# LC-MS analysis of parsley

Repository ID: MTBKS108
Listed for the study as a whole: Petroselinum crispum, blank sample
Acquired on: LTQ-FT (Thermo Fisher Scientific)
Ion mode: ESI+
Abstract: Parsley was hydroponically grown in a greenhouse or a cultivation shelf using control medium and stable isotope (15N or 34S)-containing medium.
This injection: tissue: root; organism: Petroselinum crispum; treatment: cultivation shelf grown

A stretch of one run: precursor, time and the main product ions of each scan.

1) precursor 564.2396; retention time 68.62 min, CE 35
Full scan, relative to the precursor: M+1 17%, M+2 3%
386.3459 7
417.2599 69
435.2803 12
461.2693 12
488.5720 11
489.2646 49
520.4315 28
528.3683 6
545.6931 12
546.3648 100

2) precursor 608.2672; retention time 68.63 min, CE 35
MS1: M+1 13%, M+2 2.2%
271.1540 9
272.0333 15
401.3973 8
419.2697 10
461.3764 15
476.2253 13
533.1574 100
548.3460 39
562.4558 7
590.4099 17

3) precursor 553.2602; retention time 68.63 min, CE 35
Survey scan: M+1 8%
274.1356 57
275.0864 35
276.0612 22
277.1565 39
278.1590 51
279.2012 100
280.2389 52
405.2773 62
406.2975 30
423.2534 28

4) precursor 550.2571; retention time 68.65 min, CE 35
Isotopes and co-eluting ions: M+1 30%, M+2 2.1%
274.1160 61
275.1497 17
277.2123 51
278.2644 68
279.2572 100
404.3602 34
405.3740 65
422.3578 13
423.2227 37
477.3732 23

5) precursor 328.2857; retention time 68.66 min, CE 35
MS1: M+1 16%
249.2232 2
292.3635 6
309.2279 21
310.3674 100

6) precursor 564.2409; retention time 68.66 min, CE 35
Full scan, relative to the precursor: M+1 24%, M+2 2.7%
386.3360 6
417.3046 55
418.2316 5
435.2688 9
461.3170 13
489.2081 53
520.3917 25
528.3104 6
546.2640 100
547.1929 5

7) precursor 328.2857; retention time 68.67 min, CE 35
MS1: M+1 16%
179.0538 3
191.0336 7
219.1226 6
252.8892 3
270.2094 6
293.3656 4
297.2562 3
305.8565 4
310.2969 65
311.3110 100

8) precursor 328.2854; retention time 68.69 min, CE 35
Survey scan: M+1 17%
174.9827 4
191.2184 3
251.0931 3
265.2735 3
284.2267 4
288.0748 5
293.2213 4
310.3279 39
311.2891 100
315.2683 2

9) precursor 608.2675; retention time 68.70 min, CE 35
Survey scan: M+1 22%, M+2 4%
271.0605 12
272.0925 14
401.3846 14
419.2224 25
461.2657 40
476.2992 13
479.0428 10
533.2313 100
548.3400 73
590.4873 16

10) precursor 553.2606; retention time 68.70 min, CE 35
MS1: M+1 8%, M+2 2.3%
274.0614 56
275.1594 27
277.2088 31
278.1727 44
279.1635 100
280.2233 39
404.4875 23
405.2766 63
406.2689 31
423.1835 26

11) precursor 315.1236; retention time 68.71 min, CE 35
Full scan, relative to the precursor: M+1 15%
121.0205 51
227.0647 8
253.0566 5
265.1969 9
269.1041 13
273.3132 18
274.0575 7
283.3297 25
297.2891 100
305.8640 9

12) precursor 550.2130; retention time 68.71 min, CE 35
199.1425 5
243.2780 2
274.0995 45
277.1642 100
308.1940 5
318.2924 3
403.2922 47
421.0831 22
475.3575 12
532.2684 4

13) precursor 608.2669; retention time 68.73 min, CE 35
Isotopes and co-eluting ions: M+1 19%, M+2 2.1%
272.0896 15
401.2818 13
404.3226 13
419.3902 23
461.4142 45
476.1361 21
479.1595 15
533.1557 100
548.2831 95
590.3817 21

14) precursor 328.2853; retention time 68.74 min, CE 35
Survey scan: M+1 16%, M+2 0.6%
190.9459 3
251.0327 5
253.0472 5
270.2222 4
283.2608 2
288.1428 3
292.1531 3
293.2371 3
310.3121 100
311.3651 91

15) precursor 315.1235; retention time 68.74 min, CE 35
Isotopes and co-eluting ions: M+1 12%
121.0237 58
135.0228 4
167.0551 4
221.0741 5
269.1636 13
273.2728 8
283.2560 28
287.3303 8
297.2902 100
306.1837 11

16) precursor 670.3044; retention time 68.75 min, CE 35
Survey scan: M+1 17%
509.2983 15
620.4224 3
638.2980 100

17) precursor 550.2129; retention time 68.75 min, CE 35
199.0909 5
274.1040 40
277.1828 100
308.1967 4
318.1846 3
403.2806 45
421.1857 21
475.3531 12
532.3354 4

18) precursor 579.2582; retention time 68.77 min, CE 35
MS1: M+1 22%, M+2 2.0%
300.1464 19
368.2650 16
385.1792 36
410.1813 16
411.2493 24
433.2505 74
450.1828 24
534.4210 18
561.4813 32
562.3781 100

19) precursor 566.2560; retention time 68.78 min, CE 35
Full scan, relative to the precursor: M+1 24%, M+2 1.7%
271.1481 37
272.1901 16
306.1199 25
324.1437 16
401.2266 13
419.3473 43
433.1538 14
491.3447 16
547.2856 26
548.3494 100

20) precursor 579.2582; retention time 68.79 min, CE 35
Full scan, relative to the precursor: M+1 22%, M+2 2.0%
300.1455 16
385.1370 28
404.3240 14
411.2598 19
433.2359 100
434.3660 13
450.2949 17
561.5085 23
562.3378 97
563.3086 25

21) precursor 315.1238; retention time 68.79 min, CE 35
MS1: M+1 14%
121.0144 27
177.0037 5
185.1931 5
215.1342 5
256.2490 9
269.0672 5
283.1604 27
291.9230 5
297.2618 100
311.1960 8

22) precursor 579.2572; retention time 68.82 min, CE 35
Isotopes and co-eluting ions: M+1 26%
300.1083 19
385.2716 27
410.2035 12
411.2719 18
427.2628 15
433.2076 61
450.2983 20
534.3205 12
561.5644 35
562.3420 100

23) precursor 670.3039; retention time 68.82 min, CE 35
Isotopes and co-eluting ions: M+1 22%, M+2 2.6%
509.2788 13
638.3105 100

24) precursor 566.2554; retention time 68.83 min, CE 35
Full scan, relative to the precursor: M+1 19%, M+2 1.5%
271.0946 44
272.0867 23
306.1258 31
324.0820 26
419.1389 29
433.1954 19
434.2249 20
547.4217 28
548.3146 100
556.7610 28

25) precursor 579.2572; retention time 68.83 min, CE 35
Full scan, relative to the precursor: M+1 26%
300.0528 16
385.2241 24
411.1938 20
427.1965 13
433.2549 100
434.2399 13
450.3025 19
561.4647 23
562.3184 96
563.2740 28

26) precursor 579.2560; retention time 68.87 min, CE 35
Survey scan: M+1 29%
300.1678 23
385.1695 26
404.3192 14
410.2004 17
411.2311 20
427.2651 14
433.2094 86
450.2982 21
561.5762 35
562.4135 100

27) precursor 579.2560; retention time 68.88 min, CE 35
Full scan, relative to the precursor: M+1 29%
300.0425 17
385.2170 24
411.1900 19
427.2544 14
433.2640 98
434.3175 12
450.3014 15
561.4728 23
562.3159 100
563.3580 27

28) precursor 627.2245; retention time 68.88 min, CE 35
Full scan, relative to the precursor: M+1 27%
419.3581 26
443.2252 100
461.0726 46
478.9689 18
479.5779 16
488.7881 32
553.1981 18
594.7855 22
609.2861 39
610.2486 26

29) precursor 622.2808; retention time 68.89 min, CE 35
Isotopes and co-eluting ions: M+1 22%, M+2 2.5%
475.3187 100
493.1824 4
604.3759 2

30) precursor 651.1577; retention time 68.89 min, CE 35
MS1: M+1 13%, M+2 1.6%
271.0702 100
403.2084 2
433.0263 6
475.2319 4
519.2026 63
565.1897 7
632.3743 4
633.2276 2

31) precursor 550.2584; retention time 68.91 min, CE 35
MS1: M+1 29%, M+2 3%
199.1297 4
243.2306 3
274.1762 38
277.1647 100
308.1982 6
318.3389 2
403.2879 63
421.0226 24
475.3029 13
532.3401 5

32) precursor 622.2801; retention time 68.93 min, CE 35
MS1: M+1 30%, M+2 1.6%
475.3253 100
493.2483 3

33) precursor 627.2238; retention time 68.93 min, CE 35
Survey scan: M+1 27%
365.2146 28
419.1827 19
443.2444 100
461.0823 85
478.6536 22
479.3970 57
488.3264 24
489.0454 32
608.8265 20
610.4479 24

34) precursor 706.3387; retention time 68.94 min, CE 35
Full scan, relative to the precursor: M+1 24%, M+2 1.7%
359.2852 19
367.2344 5
385.2499 21
399.3299 5
402.3689 7
558.7352 4
559.3843 19
560.2603 12
577.2819 100
688.4290 12

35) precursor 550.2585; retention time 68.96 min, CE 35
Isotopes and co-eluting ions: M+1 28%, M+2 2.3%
179.0352 3
199.1270 4
274.0915 38
277.1619 100
308.2105 6
318.2726 3
403.2882 71
421.1938 23
475.2679 15
532.3549 7

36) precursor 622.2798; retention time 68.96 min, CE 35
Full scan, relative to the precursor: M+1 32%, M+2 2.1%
475.2998 100
493.2867 3

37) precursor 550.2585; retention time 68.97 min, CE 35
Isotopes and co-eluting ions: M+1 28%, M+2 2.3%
274.1031 40
277.1770 100
278.2380 9
308.2308 5
403.3024 77
404.3661 12
421.0600 35
422.1722 4
475.3698 13
532.2949 6

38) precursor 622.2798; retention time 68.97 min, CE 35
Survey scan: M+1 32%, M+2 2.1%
475.3480 100
476.4246 59
493.1690 5

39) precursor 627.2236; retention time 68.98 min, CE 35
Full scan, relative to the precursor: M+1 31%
365.3218 23
419.3624 31
443.3124 100
460.7075 30
461.3670 37
478.1978 28
479.3342 76
552.0297 20
553.4076 19
609.5231 39

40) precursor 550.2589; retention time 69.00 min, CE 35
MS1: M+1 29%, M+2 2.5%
179.0776 3
199.0597 5
274.1856 30
277.1788 100
308.1156 7
318.2693 3
403.2775 88
421.1335 31
475.3558 17
532.3231 5

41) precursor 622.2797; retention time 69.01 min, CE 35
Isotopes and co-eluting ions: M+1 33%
475.3511 100
476.3008 46
493.1508 5

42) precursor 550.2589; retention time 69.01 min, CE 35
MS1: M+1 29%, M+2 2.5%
274.0877 48
277.1791 99
278.1766 14
308.1646 7
372.3680 5
403.2837 100
404.3574 18
421.0537 39
475.3264 19
532.3786 7

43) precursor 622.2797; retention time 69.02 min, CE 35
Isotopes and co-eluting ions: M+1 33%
475.5120 34
476.3538 100
477.3077 54
494.2371 5
495.2103 2

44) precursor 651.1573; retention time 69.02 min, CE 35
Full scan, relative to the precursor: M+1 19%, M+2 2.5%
271.0964 100
433.1743 4
475.2038 4
501.2375 3
503.1691 2
518.6606 2
519.2638 69
565.1762 5
632.3333 3
633.4059 5

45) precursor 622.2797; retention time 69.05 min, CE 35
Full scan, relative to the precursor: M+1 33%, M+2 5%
475.3505 100
476.3196 26
493.1479 5

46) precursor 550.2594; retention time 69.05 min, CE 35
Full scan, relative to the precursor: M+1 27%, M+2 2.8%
179.0674 9
274.1253 5
277.2010 10
278.2245 10
308.2211 5
404.3124 15
405.3049 100
422.0836 6
423.2499 46
477.4570 13

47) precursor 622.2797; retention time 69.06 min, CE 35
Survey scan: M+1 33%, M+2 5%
475.3254 27
476.3473 100
477.2971 91
494.1970 4
495.2769 4
606.3743 2

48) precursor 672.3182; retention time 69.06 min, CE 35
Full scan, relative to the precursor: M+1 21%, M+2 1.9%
510.7068 2
511.3592 12
622.3813 3
640.2059 100
654.0255 2

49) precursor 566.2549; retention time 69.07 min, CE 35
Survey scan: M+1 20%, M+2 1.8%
271.1114 57
272.1344 23
306.0829 26
324.0674 27
371.2534 34
388.2976 21
433.1584 38
547.3121 25
548.2857 100
557.0435 34

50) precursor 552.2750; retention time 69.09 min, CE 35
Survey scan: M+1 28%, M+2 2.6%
178.9633 8
277.1481 5
278.2097 2
308.2087 4
405.2480 100
423.1271 49
477.3312 11
534.3983 2

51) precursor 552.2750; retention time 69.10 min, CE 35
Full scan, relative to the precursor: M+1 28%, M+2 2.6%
179.0325 9
277.1946 3
308.1166 5
405.2959 100
406.2733 20
423.1414 65
424.1855 8
477.3345 14
534.3596 3
536.4164 3

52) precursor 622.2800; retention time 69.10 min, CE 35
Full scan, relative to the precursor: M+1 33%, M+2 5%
217.1602 2
475.5276 44
476.3411 100
477.3126 76
493.4716 2
494.2648 5
495.2753 4
605.3079 2

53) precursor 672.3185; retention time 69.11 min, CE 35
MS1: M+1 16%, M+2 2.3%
511.2344 13
640.2399 100
653.6002 2
654.4519 3

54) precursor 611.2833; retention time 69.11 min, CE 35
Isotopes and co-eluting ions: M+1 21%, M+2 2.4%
393.2245 14
399.1986 15
417.2959 10
443.1670 8
464.2825 4
557.2800 6
561.3873 6
575.3008 34
576.3351 4
593.3521 100

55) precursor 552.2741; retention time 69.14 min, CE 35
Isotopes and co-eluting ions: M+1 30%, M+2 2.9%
179.0023 8
277.2513 4
308.1869 4
405.2777 100
423.1408 48
477.3001 15

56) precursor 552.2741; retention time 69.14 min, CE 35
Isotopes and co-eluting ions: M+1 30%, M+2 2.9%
179.1019 8
277.1677 2
308.1863 5
405.3243 100
406.3400 5
423.1798 60
424.1866 3
477.3458 14
534.3553 2
536.4384 2

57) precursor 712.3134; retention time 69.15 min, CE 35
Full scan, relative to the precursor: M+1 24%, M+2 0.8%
238.0923 7
256.1464 5
274.1004 28
403.3267 55
421.2244 25
628.3622 29
652.6971 2
658.3562 9
676.3288 12
694.1777 100

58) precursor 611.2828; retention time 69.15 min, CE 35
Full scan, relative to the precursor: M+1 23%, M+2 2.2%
393.2043 18
399.2581 21
407.1885 7
425.1839 7
548.3497 6
557.3581 7
561.3830 10
575.3190 56
592.6718 9
593.4365 100

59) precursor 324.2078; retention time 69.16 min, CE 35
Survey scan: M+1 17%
212.0453 3
268.1717 100

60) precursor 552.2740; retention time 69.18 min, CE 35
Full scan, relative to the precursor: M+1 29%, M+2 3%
179.0455 8
277.2299 3
308.2406 5
405.3314 100
406.4268 7
423.1693 61
424.2208 3
477.3159 14

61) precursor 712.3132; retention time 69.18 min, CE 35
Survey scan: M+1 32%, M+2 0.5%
238.1331 10
256.0742 5
274.0226 24
403.2817 60
421.1842 25
628.2389 28
658.3751 14
675.7164 3
676.3528 12
694.2762 100

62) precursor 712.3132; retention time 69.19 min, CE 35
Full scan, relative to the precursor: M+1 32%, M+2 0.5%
238.0968 10
274.0405 29
403.2892 59
404.3419 11
421.1403 21
628.3193 21
658.2941 10
676.2257 12
694.2160 100
695.3737 23

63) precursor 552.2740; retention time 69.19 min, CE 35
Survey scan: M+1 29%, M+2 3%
179.0799 8
405.3162 27
406.3113 100
407.2719 27
423.3368 23
424.1955 54
425.2371 13
478.3405 13
479.3952 4
536.3922 8

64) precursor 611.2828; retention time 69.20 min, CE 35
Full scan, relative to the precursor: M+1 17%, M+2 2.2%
393.3093 13
399.2678 19
417.3774 10
443.2408 8
548.4499 7
557.4057 9
561.4407 5
575.3790 52
592.6787 10
593.4103 100

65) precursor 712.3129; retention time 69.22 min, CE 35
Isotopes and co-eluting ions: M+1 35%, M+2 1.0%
238.1441 9
256.0634 4
274.0645 27
403.3770 61
421.1897 23
628.3835 30
658.3663 13
675.7629 3
676.4150 10
694.1835 100

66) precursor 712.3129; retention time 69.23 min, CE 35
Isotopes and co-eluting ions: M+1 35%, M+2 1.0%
238.1667 9
256.1595 6
274.0525 28
403.3280 55
421.1180 24
628.3132 26
658.2892 13
676.1931 12
694.2021 100
695.2527 18

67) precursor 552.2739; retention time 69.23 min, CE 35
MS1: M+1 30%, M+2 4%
179.0111 8
405.3322 24
406.3043 100
407.3230 21
423.3512 20
424.2448 55
425.2424 11
478.3596 14
479.3663 4
536.3666 6

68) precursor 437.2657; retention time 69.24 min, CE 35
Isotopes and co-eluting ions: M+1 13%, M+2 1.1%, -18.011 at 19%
267.1166 2
283.1563 2
364.3446 2
372.7964 3
401.4815 6
419.2161 100
420.2097 4
428.1867 4

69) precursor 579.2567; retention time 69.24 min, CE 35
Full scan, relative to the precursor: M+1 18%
300.1822 19
385.2976 22
400.2944 32
410.1900 16
433.2009 60
503.2254 42
534.4028 16
560.2408 19
561.3413 41
562.2985 100

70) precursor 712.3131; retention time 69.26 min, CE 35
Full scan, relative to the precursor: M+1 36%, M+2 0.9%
238.1287 9
274.0670 25
403.2714 56
404.3752 6
421.1136 24
628.2497 24
658.2604 12
676.3552 10
694.2067 100
695.2373 14

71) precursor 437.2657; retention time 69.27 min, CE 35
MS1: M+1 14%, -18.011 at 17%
401.3548 5
419.2592 100
420.2235 4
428.2808 2

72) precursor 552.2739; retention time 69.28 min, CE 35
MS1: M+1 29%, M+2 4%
178.9814 7
405.3330 26
406.3024 100
407.3818 25
423.3276 21
424.2394 59
425.1992 11
478.3440 16
479.4100 4
536.4214 6

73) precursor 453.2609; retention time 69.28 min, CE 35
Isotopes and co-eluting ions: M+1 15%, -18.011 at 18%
203.0224 11
273.1411 18
283.0949 12
291.2991 24
403.6691 10
415.8059 13
421.3781 64
424.7889 14
435.4110 100
436.4568 14

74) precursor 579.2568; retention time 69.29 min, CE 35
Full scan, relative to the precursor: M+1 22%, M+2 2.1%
385.0983 24
400.2538 29
401.3243 12
433.3391 73
503.2424 49
504.3839 24
534.3459 13
560.3195 15
561.3038 49
562.3446 100

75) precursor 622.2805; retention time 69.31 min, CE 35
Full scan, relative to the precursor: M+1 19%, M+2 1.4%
475.3197 100
493.1938 3
604.3398 2

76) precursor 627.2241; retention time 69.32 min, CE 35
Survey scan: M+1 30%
365.1960 100
443.3351 77
447.2668 34
471.4411 30
480.4147 20
503.1328 43
507.2858 48
604.0366 18
609.2226 70
611.3668 26

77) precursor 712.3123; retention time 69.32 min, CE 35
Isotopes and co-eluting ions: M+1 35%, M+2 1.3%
274.0411 25
403.2659 17
404.2739 40
405.3646 14
422.1867 19
629.2560 26
630.3264 13
677.1984 12
695.2155 100
696.2890 41

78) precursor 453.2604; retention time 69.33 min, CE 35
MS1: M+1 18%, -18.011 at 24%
161.1445 7
255.2254 8
273.0346 7
291.2070 13
293.1938 8
347.1627 7
417.2442 11
421.3631 55
434.7311 20
435.3392 100

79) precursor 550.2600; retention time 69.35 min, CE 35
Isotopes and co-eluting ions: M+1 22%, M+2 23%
178.9962 2
274.1054 7
277.2020 15
308.2129 4
372.3831 3
403.3595 100
421.1252 13
475.2745 9
518.3741 3
532.4113 5

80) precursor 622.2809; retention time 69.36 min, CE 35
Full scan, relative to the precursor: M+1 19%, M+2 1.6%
475.3756 100
493.1456 3
604.3060 2

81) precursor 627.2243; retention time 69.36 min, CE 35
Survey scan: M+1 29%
365.2036 34
443.4485 50
452.7826 35
562.7427 46
579.2184 30
596.2999 44
608.2908 100
609.3947 98
616.8349 46
618.3701 31

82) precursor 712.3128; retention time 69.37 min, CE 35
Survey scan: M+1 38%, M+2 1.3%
274.0556 21
403.3331 23
404.2825 38
405.2852 17
421.1545 9
422.2097 11
629.2942 22
630.3601 13
695.2164 100
696.3343 41

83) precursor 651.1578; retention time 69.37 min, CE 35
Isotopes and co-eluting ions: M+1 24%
271.1471 100
403.2781 2
433.1573 7
475.1348 5
519.2073 70
565.1984 7
632.3614 4
641.5369 3

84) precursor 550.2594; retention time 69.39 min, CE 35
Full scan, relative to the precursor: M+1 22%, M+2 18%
274.0770 5
277.2587 10
308.1852 4
403.2957 100
421.1071 15
475.3688 8
518.3401 4
531.4842 3
532.3486 4
534.5150 2

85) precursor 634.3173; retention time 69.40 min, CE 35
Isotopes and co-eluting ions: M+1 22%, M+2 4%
209.1128 6
295.1349 6
313.0889 17
326.2896 5
359.2086 65
385.2409 13
402.2388 17
488.3962 11
505.2452 100
559.4208 14

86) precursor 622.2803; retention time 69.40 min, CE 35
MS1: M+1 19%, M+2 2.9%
251.2002 2
475.3564 100
493.2579 3
604.4348 4

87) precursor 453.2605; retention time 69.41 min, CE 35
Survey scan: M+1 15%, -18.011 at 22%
281.1525 5
283.0660 12
291.3082 11
400.2880 8
404.2148 5
417.3629 15
418.2987 6
421.2343 17
435.2415 100
436.7807 8

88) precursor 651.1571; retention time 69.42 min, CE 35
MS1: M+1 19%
271.0804 100
403.1780 3
433.2402 5
475.2015 3
519.1568 66
565.2217 7
632.4028 3
633.4745 4

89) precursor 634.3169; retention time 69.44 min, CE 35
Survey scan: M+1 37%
209.0164 9
238.1428 8
295.1447 9
313.1961 20
359.2681 71
385.2735 15
402.3203 17
488.4028 11
505.2013 100
559.4240 15

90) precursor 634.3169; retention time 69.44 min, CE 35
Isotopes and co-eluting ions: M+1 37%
209.0804 8
313.1370 19
359.1886 61
360.2620 22
385.2598 10
402.1929 17
488.3583 11
505.2665 100
506.2402 41
559.3414 8

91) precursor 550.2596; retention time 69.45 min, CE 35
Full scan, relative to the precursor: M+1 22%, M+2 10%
178.9873 2
274.2224 3
277.2444 10
308.1313 5
403.2735 100
421.1528 13
475.3948 7
518.1852 4
532.3572 3
534.3689 3

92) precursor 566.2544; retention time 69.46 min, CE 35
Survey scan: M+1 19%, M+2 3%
271.0893 67
272.2040 28
306.0764 34
324.1924 16
419.4008 24
433.1300 27
434.2037 19
547.5347 23
548.4005 100
556.6220 28

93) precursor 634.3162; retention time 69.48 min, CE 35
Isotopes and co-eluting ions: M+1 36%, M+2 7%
209.0689 10
238.1651 6
295.2139 8
313.1717 24
359.2388 75
385.2855 15
402.2120 21
488.3861 11
505.2474 100
559.4713 14

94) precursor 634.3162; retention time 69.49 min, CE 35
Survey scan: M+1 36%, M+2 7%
209.1174 7
313.1692 16
359.1937 63
360.2256 6
385.2741 13
402.1981 19
488.3868 11
505.2293 100
506.3234 9
559.3217 12

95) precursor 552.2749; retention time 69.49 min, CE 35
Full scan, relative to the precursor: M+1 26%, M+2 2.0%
179.0180 10
277.1785 3
308.1942 5
403.4578 10
404.4583 33
405.2938 100
423.0779 60
477.4642 12
534.3977 4
535.3171 3

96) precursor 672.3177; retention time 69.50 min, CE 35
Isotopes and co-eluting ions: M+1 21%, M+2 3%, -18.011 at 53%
308.1886 6
333.2561 3
493.2784 7
511.2224 30
543.2465 3
565.4068 2
597.2631 2
622.3567 4
640.2859 100

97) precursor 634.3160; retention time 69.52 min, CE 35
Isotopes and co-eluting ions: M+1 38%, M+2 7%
209.1433 8
238.1559 5
295.2210 7
313.2505 20
359.2601 68
385.3526 12
402.3005 20
488.3509 11
505.2377 100
559.2878 13

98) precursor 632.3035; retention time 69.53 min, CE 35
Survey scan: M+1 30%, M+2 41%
204.1241 7
295.1227 52
307.1710 9
356.2344 25
382.3249 64
384.3490 10
400.2689 12
485.2011 100
503.2964 7
557.3495 12

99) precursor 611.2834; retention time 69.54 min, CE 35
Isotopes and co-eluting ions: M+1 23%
393.1351 14
399.2594 15
417.3315 8
464.4199 6
548.3506 9
557.3817 10
561.4549 6
575.3276 48
592.7221 8
593.3289 100

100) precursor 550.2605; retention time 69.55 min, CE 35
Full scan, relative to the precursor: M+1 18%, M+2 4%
178.9525 7
308.1298 6
403.4147 11
404.3182 38
405.2942 100
422.0132 6
423.1873 42
476.4166 4
477.3349 15
534.4721 8
